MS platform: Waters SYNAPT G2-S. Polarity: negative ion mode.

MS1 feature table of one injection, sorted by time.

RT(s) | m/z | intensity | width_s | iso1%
473 | 441.251 | 1.1e3 | 20 | -
473 | 473.107 | 2.7e2 | 63 | -
473 | 485.309 | 2.7e2 | 23 | -
473 | 423.200 | 2.7e2 | 28 | -
473 | 258.915 | 1.9e2 | 44 | -
477 | 479.189 | 6.9e2 | 12 | -
477 | 473.311 | 3.0e2 | 28 | -
477 | 373.222 | 1.9e2 | 25 | -
477 | 196.904 | 1.9e2 | 40 | -
481 | 289.618 | 5.8e2 | 49 | -
481 | 240.910 | 3.2e2 | 84 | -
481 | 187.943 | 2.2e2 | 21 | -
481 | 118.933 | 1.9e2 | 79 | -
485 | 485.276 | 8.5e2 | 15 | 27
485 | 375.239 | 4.9e2 | 15 | -
489 | 600.228 | 2.7e2 | 36 | -
489 | 267.142 | 2.1e2 | 56 | -
492 | 351.221 | 5.2e2 | 15 | -
492 | 246.075 | 3.4e2 | 23 | -
492 | 285.206 | 3.2e2 | 25 | -
492 | 187.940 | 1.8e2 | 28 | -
497 | 313.236 | 2.8e2 | 23 | -
497 | 697.367 | 1.4e2 | 51 | -
500 | 343.249 | 1.1e3 | 16 | -
500 | 315.252 | 1.0e3 | 16 | -
500 | 192.929 | 4.2e2 | 116 | -
500 | 266.151 | 4.1e2 | 96 | -
500 | 342.871 | 4.0e2 | 33 | -
500 | 295.135 | 3.2e2 | 20 | -
500 | 311.221 | 2.8e2 | 76 | -
505 | 271.063 | 1.7e3 | 25 | -
505 | 231.931 | 1.5e2 | 44 | -
505 | 620.846 | 1.4e2 | 28 | -
505 | 169.065 | 1.1e2 | 33 | -
509 | 396.891 | 5.1e2 | 109 | -
509 | 102.949 | 3.7e2 | 112 | -
509 | 146.923 | 2.4e2 | 64 | -
513 | 271.227 | 6.8e2 | 20 | -
513 | 425.256 | 3.1e2 | 36 | -
513 | 473.281 | 2.4e2 | 15 | -
